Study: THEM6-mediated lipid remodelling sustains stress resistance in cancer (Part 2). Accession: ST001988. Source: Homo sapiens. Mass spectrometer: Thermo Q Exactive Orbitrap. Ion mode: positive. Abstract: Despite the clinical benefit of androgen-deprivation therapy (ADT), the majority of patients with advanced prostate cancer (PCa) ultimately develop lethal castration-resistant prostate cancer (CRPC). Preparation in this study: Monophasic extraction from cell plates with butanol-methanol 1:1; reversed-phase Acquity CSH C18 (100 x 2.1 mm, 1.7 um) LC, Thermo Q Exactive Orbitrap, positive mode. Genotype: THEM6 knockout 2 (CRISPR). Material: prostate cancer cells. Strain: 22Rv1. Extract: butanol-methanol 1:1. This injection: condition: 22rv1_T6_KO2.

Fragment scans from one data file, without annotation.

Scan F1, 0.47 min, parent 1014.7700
458.2961 62
503.3084 100
529.3349 68
600.4982 69
617.3778 95
740.4551 79
784.4919 98
811.4931 70

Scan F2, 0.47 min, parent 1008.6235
439.2549 100
441.2718 86
458.2928 100
459.2869 92
485.2953 89
830.5303 95
872.7968 88

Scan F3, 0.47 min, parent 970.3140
415.2530 61
441.2705 81
458.2952 53
459.2791 81
485.2986 77
527.3057 55
630.3998 62
678.4304 82
679.4133 72
767.4639 61
811.5044 81
854.5346 67
855.5162 100
916.5647 81
942.5872 94

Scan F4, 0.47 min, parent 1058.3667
414.2735 100

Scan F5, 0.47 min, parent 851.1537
414.2700 75
415.2548 99
441.2691 93
459.2819 100
485.3023 54
547.3378 77
564.3583 61
573.3539 70
590.3774 78
592.3817 56
785.4901 64
811.4991 62
829.5341 67

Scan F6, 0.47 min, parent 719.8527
415.2578 100
441.2723 36
459.2822 51
484.5536 28
485.3023 25
491.0584 26
503.3071 36
582.8159 25
590.3818 34
591.3671 29
608.3862 30
635.3912 33

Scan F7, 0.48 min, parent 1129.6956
415.2594 61
424.8848 52
441.2695 100
458.2967 56
459.2813 69
485.2917 55
521.6406 56
529.3264 87
560.5248 52
573.3512 86
590.3747 85
661.4026 60
684.4008 74
722.4633 70
986.6210 71
1030.6345 74
1048.6487 83
1074.6787 96
1092.6666 91
1119.7122 89

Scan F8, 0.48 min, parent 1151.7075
441.2712 100
485.2997 83
546.3535 74
574.3466 66
668.3931 59
678.4336 72
679.4193 75
855.5377 73
919.5102 58
943.5958 75
969.5859 73
986.6240 66
1074.6628 74

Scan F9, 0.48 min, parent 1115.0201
414.2686 34
441.2719 100
459.2843 39
485.2975 32
503.3101 36
529.3221 52
544.1337 33
573.3527 33
634.3964 47
679.4185 37
722.4599 33
723.4442 41
751.3264 35
766.4857 33
783.4842 34
854.0342 34
854.5390 39
942.5798 42
986.6127 41
1048.6577 39
1074.6676 37
1092.6685 34

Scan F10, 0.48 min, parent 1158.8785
441.2746 100
485.2971 73
502.3223 72
529.3293 71
547.3329 76
552.6266 69
724.4503 87
757.2010 68
788.0018 73
858.9992 64
898.5596 79

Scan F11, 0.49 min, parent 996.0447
441.2705 99
485.2943 72
548.0391 52
679.4182 90
751.7991 85
872.5654 100
987.6004 78
988.6360 71

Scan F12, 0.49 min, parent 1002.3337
415.2560 69
441.2708 58
459.2815 62
503.3103 76
581.2423 53
635.3901 85
898.5535 100
901.5552 62
902.3852 66
979.3227 69

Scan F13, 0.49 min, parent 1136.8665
441.2691 76
458.2953 49
485.2995 47
502.3165 80
529.3234 75
546.3524 55
547.3387 49
619.3844 46
1118.6836 100

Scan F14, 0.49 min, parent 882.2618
415.2569 33
432.0506 15
439.2542 25
441.2720 64
458.2987 17
459.2820 100
465.7938 16
485.2909 20
502.3204 34
503.3133 20
547.3362 29
574.3663 18
606.3646 26
723.4521 23
740.4635 23
768.5133 17
784.4951 26
810.5098 18
811.5092 30
841.0223 20
854.5326 62

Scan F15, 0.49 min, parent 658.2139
415.2542 52
432.2788 40
452.9638 28
459.2814 100
485.2986 27
503.3119 56
520.3378 37
547.3341 44
591.3618 39
596.7077 25
613.8715 29
635.3890 35
652.4134 38

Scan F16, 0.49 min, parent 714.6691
415.2563 50
459.2796 38
485.2964 29
503.3090 35
518.7882 32
547.3366 45
591.3613 39
595.9329 34
635.3819 100

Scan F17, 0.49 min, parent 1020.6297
441.2710 100
593.0450 93
606.0663 91
764.2253 94

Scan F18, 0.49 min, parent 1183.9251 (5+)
441.2715 73
527.8030 77
529.3284 73
546.3496 90
617.3867 60
697.4861 59
757.5796 62
788.8618 64
1048.6500 68
1136.6954 97
1482.7166 72
1532.9098 83
5187.2598 100

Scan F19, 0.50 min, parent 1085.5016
415.2507 30
441.2680 42
458.2988 32
485.2971 100
486.3011 33
529.3195 43
617.3793 52
738.4440 33
767.4689 38
811.4836 33
833.0137 33
935.0681 32
942.5724 92
960.5905 41
973.5922 34
986.6167 33
987.6082 41
1004.6245 37
1030.6259 33
1031.6381 49
1048.6426 37
1074.6609 33

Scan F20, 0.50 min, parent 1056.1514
402.0668 58
414.2720 76
441.2712 95
458.2997 68
459.2890 76
485.2974 94
502.3236 59
529.3242 82
590.3759 74
635.3847 58
766.4839 61
810.5048 61
854.5377 86
872.5370 78
898.5568 80
942.5909 79
960.6066 62
987.6025 61
1004.6077 79
1030.6027 60
1031.6416 100
1048.6543 79

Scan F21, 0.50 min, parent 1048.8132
414.2703 39
441.2686 100
458.2955 46
459.2814 52
485.2938 58
529.3206 60
546.3538 49
547.3408 34
573.3488 50
590.3825 40
591.3688 33
608.3826 53
617.3770 41
634.4086 44
696.4362 36
810.5140 36
828.5140 52
899.5460 47
986.6189 42
998.1812 47
1004.6089 51
1030.6399 63

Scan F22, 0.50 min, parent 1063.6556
403.3102 22
414.2693 40
415.2552 48
439.2519 41
441.2717 100
485.2903 31
493.6299 24
502.3242 54
590.3829 35
723.4424 30
767.4706 29
793.4836 33
810.5172 29
828.5317 32
872.5507 37
899.5558 38
916.5632 34
1004.6283 47

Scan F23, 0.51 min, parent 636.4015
414.2693 14
415.2566 100
416.2559 12
441.2708 52
458.2949 15
459.2795 90
460.2885 15
466.0414 12
476.3097 20
485.3022 22
487.3045 17
503.3089 57
504.3087 19
520.3402 19
522.1534 13
529.3282 19
547.3364 54
564.3605 24
591.3654 61
625.0644 13
634.3987 19

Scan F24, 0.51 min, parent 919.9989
415.2546 75
441.2692 100
502.3195 51
503.3079 51
529.3201 57
547.3355 58
635.3918 74
649.8954 51
692.4304 53
811.4996 73
828.5294 67
872.5489 62

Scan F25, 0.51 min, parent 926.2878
415.2552 37
441.2682 100
454.5373 31
465.9677 34
485.2974 33
547.3396 45
548.3416 31
591.3552 31
635.3927 47
723.4376 41

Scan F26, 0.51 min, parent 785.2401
415.2551 73
441.2719 65
445.7872 52
502.3271 58
503.3159 100
547.3411 71
625.8055 48
661.0532 55
679.4123 48
723.4554 67
740.4686 61
769.4731 54

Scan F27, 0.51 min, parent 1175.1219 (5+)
485.2957 82
524.2794 70
740.6265 64
766.0223 61
1057.3982 68
4728.6255 92
4798.3970 100
5034.3193 98

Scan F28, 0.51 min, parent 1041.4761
415.2562 66
441.2684 74
446.8044 50
487.3070 62
502.3235 100
573.3479 82
679.4286 70
706.4182 72
854.5251 73
943.5965 70

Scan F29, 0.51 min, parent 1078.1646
441.2706 100
442.2780 50
485.2994 59
502.3194 51
503.3097 48
546.3520 44
590.3790 66
717.9063 47
723.4614 60
854.5406 59
855.5261 64
916.5687 58
973.6124 55
986.6087 76
1004.6233 58
1031.6279 80

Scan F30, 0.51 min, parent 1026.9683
414.2729 67
415.2528 63
439.2506 42
441.2696 81
458.2983 42
459.2816 54
477.4142 48
485.2973 81
543.4711 42
544.1072 44
547.3381 51
592.3877 44
617.3765 58
670.9438 43
723.4473 43
810.5084 49
872.5381 65
899.5544 68
942.5777 55
1004.6179 100

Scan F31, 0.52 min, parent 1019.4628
415.2572 84
503.3112 100
546.9714 64
573.3444 81
619.6467 58
722.4485 67
723.4403 82
767.4892 58
855.5286 66

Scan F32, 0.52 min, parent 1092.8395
444.7958 73
459.2869 67
485.2971 85
502.3188 98
547.3339 75
573.3471 100
690.4563 76
766.4755 91
1004.8211 83
1075.6561 95

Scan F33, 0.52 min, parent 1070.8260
415.2561 65
441.2697 100
459.2783 56
502.3270 75
517.3895 57
586.9479 58
619.8839 63
766.4778 80
856.5456 66
960.6124 82

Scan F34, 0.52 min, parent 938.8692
414.2676 68
415.2580 76
441.2704 100
459.2839 100
503.3056 66
563.1243 61
618.6670 63
679.4235 67
740.4589 74
829.5205 84
899.5642 86

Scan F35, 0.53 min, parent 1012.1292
468.6110 79
716.3030 80
757.4861 100
766.4825 83
943.5803 84
1004.5919 80

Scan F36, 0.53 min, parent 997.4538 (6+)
439.2612 46
459.2816 78
485.3042 58
486.5588 52
766.4829 100
1004.6138 57
1180.7175 66
1337.2982 68
1717.0786 85
2859.5928 78
3335.7383 79

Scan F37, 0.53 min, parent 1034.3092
426.9926 100
441.2705 56
458.2960 27
481.9546 29
507.6163 27
634.4093 35
811.5004 41
828.5174 53
1031.6343 38

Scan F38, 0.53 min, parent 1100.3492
414.2719 100
537.6677 67
582.7330 67
742.4655 67
855.5275 67
916.5618 89

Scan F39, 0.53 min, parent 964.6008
441.2731 100
489.9545 72
502.3324 68
529.3172 76
557.7408 64
828.5104 70
872.5485 78

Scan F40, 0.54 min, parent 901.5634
415.2540 94
441.2681 100
529.3203 77
595.0825 70
650.3002 73
811.5001 86

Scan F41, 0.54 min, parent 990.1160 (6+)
401.1292 56
423.2561 60
441.2700 89
485.2950 77
529.3249 85
537.5334 59
635.3979 74
733.6478 69
784.5097 69
1163.7239 100
1268.7933 88
3397.9946 90

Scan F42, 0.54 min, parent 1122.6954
524.9809 75
776.1665 100

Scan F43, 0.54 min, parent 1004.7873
508.0976 100

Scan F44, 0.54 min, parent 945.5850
825.9387 100

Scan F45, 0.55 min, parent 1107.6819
589.5197 82
920.6799 100

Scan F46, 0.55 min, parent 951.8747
485.3835 90
510.8189 100
597.6219 89

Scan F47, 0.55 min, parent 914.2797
543.5623 94
589.9507 92
683.1174 100

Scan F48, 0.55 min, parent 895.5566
449.0797 64
635.5563 100
648.4344 79

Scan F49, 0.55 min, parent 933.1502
830.9835 100

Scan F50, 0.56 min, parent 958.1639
401.3342 64
550.2610 100
780.0176 87

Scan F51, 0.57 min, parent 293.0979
97.0288 85
105.0163 81
122.8556 84
177.0246 100
210.0175 84
215.0534 94

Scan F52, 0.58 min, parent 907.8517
489.6994 82
665.7922 100

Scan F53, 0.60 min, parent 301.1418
96.9220 28
117.8570 3
140.0689 9
154.0579 4
164.0309 3
164.9305 21
165.0340 3
176.0661 9
184.0950 4
186.9123 35
198.9756 4
200.9436 3
204.9220 2
242.0019 4
243.0049 5
245.0775 3
254.8986 19
264.8632 2
301.1417 100

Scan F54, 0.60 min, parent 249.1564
52.0654 5
112.8958 100
118.0863 77
134.0191 5
141.1060 4
180.9041 24
185.1926 4
191.0405 61

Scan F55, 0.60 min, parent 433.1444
90.9767 8
104.1069 24
158.9640 11
160.9688 8
214.0060 10
221.0183 21
226.9514 16
228.9563 16
280.0920 100
374.0368 24
375.0399 47
433.1414 3

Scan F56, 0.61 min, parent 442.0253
169.9861 6
237.9736 3
374.0372 100

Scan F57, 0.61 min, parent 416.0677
96.9218 8
104.1073 17
153.9911 3
221.0183 20
264.0840 3
280.0565 26
280.0924 100
355.9464 5

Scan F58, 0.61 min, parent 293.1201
96.9219 4
98.9191 6
118.0861 25
119.0894 6
140.0683 100
164.9296 3
175.1198 11
176.1225 6
177.0244 5
180.9043 4
186.9119 7
233.1259 5
246.8681 10
293.1194 4

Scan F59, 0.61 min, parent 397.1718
104.1069 13
124.9229 82
134.0185 13
135.0026 100
176.0414 36
176.0660 19
192.9994 20
205.9675 10
244.8697 15
260.8448 100
270.8754 9
271.9636 35
280.0930 48

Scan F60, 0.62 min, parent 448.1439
106.9507 43
108.9487 12
174.9382 13
176.0414 31
176.0660 100
176.9362 12
184.9378 14
185.9603 30
228.0374 37
242.9250 30
243.9288 25
244.0112 86
244.8703 77
244.9236 36
252.9247 13
254.9000 45
280.0922 32
296.0262 15
311.9975 55
312.8588 27
374.0379 100
390.0129 93

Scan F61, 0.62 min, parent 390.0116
77.9557 1
85.0473 1
104.1069 2
105.1106 2
181.1512 2
185.9601 7
206.0557 5
207.0594 2
224.1557 1
254.8994 9
264.0819 13
322.0421 3
344.8266 2
390.0109 100

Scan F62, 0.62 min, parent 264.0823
112.8961 4
134.0190 23
146.9818 4
162.0134 1
164.9299 1
168.9637 8
190.0085 3
196.8779 1
206.0555 24
216.0612 8
228.0374 9
246.0714 19
264.0819 100

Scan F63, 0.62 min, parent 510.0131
169.9861 5
374.0370 100
390.0106 8
396.0178 15
